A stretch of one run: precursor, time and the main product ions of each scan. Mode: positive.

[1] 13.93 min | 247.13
158.9710 3
165.0761 3
168.9511 2
173.0487 5
177.0793 5
183.0982 3
187.1703 12
189.1158 39
191.1954 6
201.0268 18
203.1147 6
204.1855 3
205.0988 9
211.1729 9
215.1088 5
219.0723 15
229.0161 100
230.0021 7
232.2541 2

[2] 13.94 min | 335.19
253.1734 3
257.1479 4
261.0938 3
270.9904 8
273.2152 4
275.0924 5
280.9872 3
289.0197 15
290.1851 2
291.0508 4
299.1831 18
303.1382 2
307.1565 3
317.0458 100
318.0664 6

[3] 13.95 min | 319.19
203.0552 2
213.1093 2
219.0814 3
227.1852 2
239.1711 2
241.1790 2
244.9961 4
247.1868 3
255.1350 4
257.1448 3
259.0313 8
261.1205 2
263.0067 2
273.0491 15
275.2528 5
277.2037 5
283.0865 18
287.1467 2
291.1532 6
301.0951 100
301.8426 3

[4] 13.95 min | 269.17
137.1657 2
155.1015 3
165.0648 5
167.0917 3
169.1581 3
180.9854 2
187.1006 4
189.0331 3
195.0639 5
197.0925 4
205.1171 3
207.1244 5
209.1142 14
211.0876 3
213.0466 4
215.2551 2
221.1240 4
223.0406 26
224.0931 3
225.1481 5
226.0314 4
227.0755 8
233.1773 20
233.9568 3
237.1378 4
240.2464 2
241.0299 25
251.0760 100
252.0193 7

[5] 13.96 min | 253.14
124.9974 3
147.1072 3
163.0369 2
174.8883 3
178.8902 4
189.0364 3
191.0546 4
193.1654 7
195.1320 3
197.0606 4
207.0457 14
208.2129 2
209.0631 5
211.0088 7
217.0478 13
220.9980 4
223.8793 2
225.0423 11
235.0452 100
236.0966 3

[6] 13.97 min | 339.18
247.0284 2
251.1560 3
257.1545 2
259.1054 3
263.1647 3
265.0918 4
275.0826 6
277.9509 2
279.1902 6
293.1238 12
293.8502 3
295.1776 4
303.2080 17
307.1870 4
311.0652 3
321.0470 100
322.0453 9

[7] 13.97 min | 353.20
213.2650 2
253.1218 3
264.9589 3
271.1260 2
273.2214 2
289.1764 11
291.1808 3
293.1821 4
297.0445 3
299.1148 5
307.0959 21
308.0054 6
309.1284 5
310.1931 2
317.0503 23
318.0066 3
321.1136 4
323.1334 3
325.0586 4
335.1148 100
336.0322 20

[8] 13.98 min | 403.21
321.2438 2
323.3424 4
329.1400 3
331.2364 9
339.1972 7
341.2365 6
342.2218 3
343.2150 8
345.1922 2
349.0608 3
357.2213 22
358.1581 2
359.1305 10
367.2093 14
371.3251 5
375.2112 5
385.1740 100
386.1258 9

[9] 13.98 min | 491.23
363.0880 3
364.0228 3
373.0874 2
385.2439 2
401.4308 2
409.1190 3
412.9636 4
417.1460 5
426.8814 6
427.4076 3
429.1267 8
431.1118 7
437.3199 4
445.2174 13
446.1433 3
447.1521 9
455.1264 18
455.9601 4
463.1366 2
472.5671 5
473.0923 100
474.1403 10

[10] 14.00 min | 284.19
134.0844 3
210.0367 10
212.1199 2
220.0841 3
224.1062 3
226.0439 3
238.0061 10
239.0364 100
239.9320 6
241.2233 3
242.1929 3
248.2491 8
248.9450 4
252.1823 5
253.8448 2
256.1938 6
266.0436 58
267.0050 32
269.0094 5

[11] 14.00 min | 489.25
301.2125 2
361.1761 3
383.1276 2
389.2503 3
391.3285 3
407.2632 3
414.9270 3
425.1916 7
427.1390 6
428.1505 2
429.1628 6
435.1746 7
442.8741 11
443.4409 4
444.1474 4
445.1148 9
446.1708 2
453.1382 26
453.9403 3
457.1781 3
460.9955 4
469.9765 6
471.0916 100
472.1017 8
489.2444 4

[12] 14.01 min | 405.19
245.1394 2
277.1774 2
301.1840 3
313.0880 4
315.1736 2
317.1526 2
323.1607 3
331.2448 3
333.2552 2
341.0172 7
342.2036 2
343.2222 9
345.2075 8
351.0166 3
359.1681 15
359.9853 3
361.1814 9
369.0478 25
373.0372 3
375.2416 2
377.2176 4
386.0430 7
387.0820 100
388.1317 7
405.1905 5

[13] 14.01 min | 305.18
177.0532 3
189.0344 2
201.0209 2
217.1906 4
221.0121 2
223.0561 2
231.1965 3
235.1567 2
241.1140 4
243.1284 3
243.9597 2
245.1307 6
247.1366 3
249.1906 2
259.1007 23
261.0724 7
263.2392 5
269.1399 16
273.0404 4
277.1184 9
286.1129 3
287.0155 100
288.0519 5

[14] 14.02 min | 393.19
226.0158 4
247.0822 3
265.1700 2
267.0187 2
291.1306 2
301.2189 3
305.2641 2
313.0808 3
315.1107 2
321.0399 3
329.1038 9
330.0770 3
331.2061 4
333.1928 8
335.2018 3
339.2730 3
347.0881 17
348.1987 5
349.0725 4
357.1367 24
361.0892 5
365.2811 5
375.0598 100
376.0171 7

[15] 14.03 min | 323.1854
199.0831 2
209.1469 2
217.0707 2
219.1107 2
221.0732 3
235.0747 5
245.2273 2
249.1045 5
259.1240 6
261.2379 2
263.0757 9
265.0662 2
269.1911 4
275.0362 3
277.0383 15
277.9774 2
279.1095 6
281.0919 3
287.0086 15
291.1979 3
295.2459 5
305.0783 100
306.0119 4

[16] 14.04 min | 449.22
335.0879 2
357.3344 2
367.1980 6
369.3093 2
371.1887 3
375.2326 3
377.1842 2
385.1573 5
387.2053 7
389.1424 4
390.1614 2
395.0792 6
403.0808 19
403.9195 3
405.1401 6
405.9928 2
412.1467 2
413.1483 24
414.0008 2
417.1175 3
421.1007 3
430.2493 12
431.1095 100
432.0536 8

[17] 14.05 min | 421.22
212.9661 2
315.2270 3
339.0834 3
341.0488 3
343.2297 2
357.1271 10
359.1323 6
361.1679 6
363.2026 3
367.1170 3
375.1174 18
376.2545 4
377.2032 6
385.0627 20
389.0874 3
402.3417 4
403.0781 100
404.0739 14

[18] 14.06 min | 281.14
189.1706 3
201.1697 2
203.1984 4
207.0497 5
217.0594 3
219.0050 3
221.0450 13
223.0842 2
225.0932 2
235.1075 15
236.1149 6
237.1960 5
238.1143 11
239.1000 8
245.1281 13
249.0460 3
253.1636 9
262.9870 100
264.0043 6

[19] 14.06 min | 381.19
235.1937 3
251.2954 2
253.1753 2
277.0993 3
299.1101 4
306.9854 4
316.7643 2
317.3214 6
317.9582 3
319.2790 5
321.1020 13
327.0491 3
335.0936 22
336.2242 4
337.2017 11
338.7916 4
345.1274 26
346.2911 2
349.3048 2
353.2475 4
363.0570 100
364.1288 10

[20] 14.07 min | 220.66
133.0669 2
137.0875 4
145.0872 2
146.8908 3
160.0204 4
160.9332 16
162.9310 7
165.0151 4
174.0592 7
175.0544 16
176.1176 5
177.0235 7
178.0374 6
179.0831 9
185.0976 5
190.9709 2
192.1461 9
193.0023 12
201.9729 42
203.0356 100
204.1320 16
205.1174 5
205.9331 2

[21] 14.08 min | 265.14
121.0474 2
137.0853 2
148.9227 2
167.1297 2
177.1487 4
181.1132 4
187.0888 5
191.1236 7
201.1064 5
203.0278 4
205.0688 12
207.0892 4
208.9375 5
218.9629 26
220.9943 7
223.0055 10
229.1034 10
233.1064 3
237.1714 9
247.0766 100
248.2343 4
250.0441 3

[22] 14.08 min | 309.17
207.0284 3
211.0808 3
221.1087 5
227.1272 2
231.0919 3
235.0367 4
245.2041 5
247.1427 3
248.0950 2
249.0635 6
263.0578 21
264.0351 5
265.0505 6
266.0382 3
267.0237 4
273.1517 17
277.0925 5
279.2245 3
281.1123 10
290.1563 4
291.1355 100
291.9872 7

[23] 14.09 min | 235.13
106.9995 2
134.9432 2
147.0407 3
149.0800 4
150.9594 3
161.0399 9
171.0708 4
173.0387 4
175.1050 13
177.0198 8
179.0123 22
189.0950 21
191.1591 6
193.0271 7
199.1349 5
207.1240 10
217.0384 100
218.0246 4

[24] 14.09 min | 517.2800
390.2176 2
435.0825 3
437.1331 2
441.2869 2
455.3139 4
457.1350 2
463.1274 2
464.0298 3
466.9196 3
471.0598 14
473.1314 4
474.0677 2
481.1903 21
482.1761 3
485.1558 4
498.5612 4
499.1290 100
500.1844 18
508.2462 2

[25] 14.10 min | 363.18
257.1465 3
261.1037 2
264.9743 4
271.1750 2
283.1242 4
285.1878 4
289.0515 2
299.1329 8
301.1464 4
303.1605 9
304.2823 2
309.1944 2
317.1359 16
318.0363 4
319.1482 6
327.0446 18
331.0768 3
335.0669 4
344.3170 7
345.0983 100
346.0307 8

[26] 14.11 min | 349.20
239.1486 2
243.2182 2
257.1905 2
259.0078 2
267.1521 3
269.2177 2
271.0962 2
275.2247 4
285.0560 7
287.1416 4
289.1842 4
291.0947 2
294.9981 2
303.1049 17
305.2115 4
313.1334 12
321.2520 6
331.0659 100
332.1084 6

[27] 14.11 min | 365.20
249.0335 2
262.9695 2
273.0395 2
283.1228 3
286.0938 2
301.1967 7
303.0994 4
305.1609 7
311.1642 4
319.0805 20
320.1620 3
321.2876 4
329.0648 15
330.2233 2
337.1920 2
346.2060 8
347.0516 100
348.0868 7

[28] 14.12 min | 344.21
130.0567 3
148.0043 6
212.0947 3
217.9618 3
284.1826 100
298.1774 21
299.0874 2
326.0287 11
327.0663 4

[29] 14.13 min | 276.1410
161.1909 2
187.2086 2
189.0036 2
203.1724 3
207.1733 2
213.0990 4
216.0532 3
217.0859 14
219.2162 3
220.9720 4
231.0965 20
232.1073 2
233.1497 6
235.1111 12
241.0470 13
245.0627 4
247.1898 2
249.1587 12
259.0938 100
260.0150 4
262.0268 3

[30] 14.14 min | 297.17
181.1200 3
195.0205 2
207.1441 3
209.0342 4
220.8335 3
223.0842 4
232.9716 5
235.0233 3
236.9875 44
238.0424 8
239.1575 3
243.2299 3
249.2679 2
251.0201 18
252.1681 4
253.1596 5
254.1849 4
254.9557 2
261.0519 10
265.0536 14
267.0308 2
269.0954 14
278.0743 2
279.0138 100
280.0378 7
280.9834 2

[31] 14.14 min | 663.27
324.6524 2
373.2254 6
474.2713 2
493.2849 2
509.9693 6
535.1413 3
555.1037 3
565.5252 2
571.9667 2
573.2682 3
574.9964 2
583.1857 4
591.3186 3
599.2000 2
601.3160 3
609.1592 7
613.1974 12
617.1478 6
618.0599 6
618.8720 4
619.4088 4
626.4207 3
627.2362 23
628.2241 6
631.2614 63
640.6052 2
644.3218 7
645.1956 100
646.1485 6

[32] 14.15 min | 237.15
133.1269 4
135.0653 2
137.1076 4
148.9752 4
150.9670 4
159.0363 18
163.0447 5
173.0304 6
175.1074 3
177.0874 19
181.0636 7
191.0861 23
193.0994 5
195.0054 10
200.9586 8
204.9879 3
209.1821 13
219.0543 100

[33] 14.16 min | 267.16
150.9508 3
162.9952 2
164.9948 2
166.9870 2
183.1004 11
189.1687 5
195.1162 2
203.0082 2
205.0871 3
207.0308 8
209.0959 10
211.0656 8
217.2475 4
221.1038 21
222.0900 2
223.0336 22
225.1967 6
231.1366 16
235.1798 3
239.0178 10
249.0595 100
249.9237 8
252.9968 2

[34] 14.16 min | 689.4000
273.0898 3
309.1909 3
321.1539 3
394.0735 5
413.1377 3
418.8751 3
421.4940 3
479.6810 3
498.1964 3
525.8917 4
532.2358 3
536.3108 3
543.3650 4
560.3400 3
570.9246 4
571.4797 3
580.1217 3
583.3068 8
593.1250 6
614.1774 5
625.3826 3
626.1082 3
627.1378 8
628.9705 3
635.2488 5
640.1346 3
643.0901 8
644.1980 8
645.3792 5
646.2999 5
653.1791 18
657.2983 8
661.3945 3
670.3144 6
671.1486 100
672.1487 16

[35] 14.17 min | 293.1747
163.1231 2
175.1003 3
185.1100 2
191.1627 3
193.2370 3
215.0850 3
219.1022 4
221.1730 3
229.0877 6
231.1121 5
233.0979 9
235.0735 7
237.0613 4
247.0220 18
249.1231 6
251.1042 4
257.0375 16
263.0187 3
265.0840 11
275.0666 100
276.2564 5

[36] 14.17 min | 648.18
265.0335 2
282.0212 9
502.2835 100
503.1658 4
520.4144 2
523.1179 4
586.3813 2
588.1838 3
594.2246 3
595.1878 3
603.4065 3
604.1923 6
611.2886 6
612.0997 4
612.9226 4
629.1052 15
630.1033 50
631.0180 7

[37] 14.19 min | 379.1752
269.2778 3
297.2355 3
305.0782 3
315.1745 9
317.2209 3
319.0316 6
321.2633 2
325.1369 4
333.0749 18
334.0812 3
335.0806 3
343.0480 19
347.1225 3
351.1180 3
360.2359 7
361.1588 100
362.1954 6

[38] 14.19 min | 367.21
285.1668 2
287.1136 3
289.1930 3
291.2897 2
303.1410 5
305.2476 3
307.1945 5
309.1758 2
313.1466 4
321.1807 16
322.0679 5
323.1820 7
330.2751 2
331.0785 23
332.0446 3
335.2544 3
339.2112 5
348.2325 9
349.1199 100
350.1034 12

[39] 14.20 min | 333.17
205.2497 2
209.1243 2
217.1396 2
237.0807 2
241.0953 3
245.1917 3
255.0749 4
257.1735 2
259.1662 5
269.1706 9
271.2394 4
273.1462 8
277.1537 2
287.1516 23
288.1286 2
291.0534 3
297.1140 16
305.0538 6
315.0986 100
316.0439 4

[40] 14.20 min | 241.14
110.9905 2
149.1449 2
167.0628 3
170.9684 2
181.0762 6
183.0904 4
185.0662 3
187.0581 2
195.0099 18
196.9494 3
198.9840 8
205.0772 6
209.1021 3
213.0407 14
223.0287 100
224.1370 3
226.1306 2

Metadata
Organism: Spheciospongia vesparium
Mass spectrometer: 7T LTQ FT Ultra, Thermo Fisher Scientific
Method: reverse phase LC, positive ESI, FT-ICR
Material: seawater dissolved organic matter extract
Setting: near-shore hard bottom reef
Treatment: inhalant reef water
Title: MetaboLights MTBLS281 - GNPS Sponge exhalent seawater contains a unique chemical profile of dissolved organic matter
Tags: Coral reef sea water
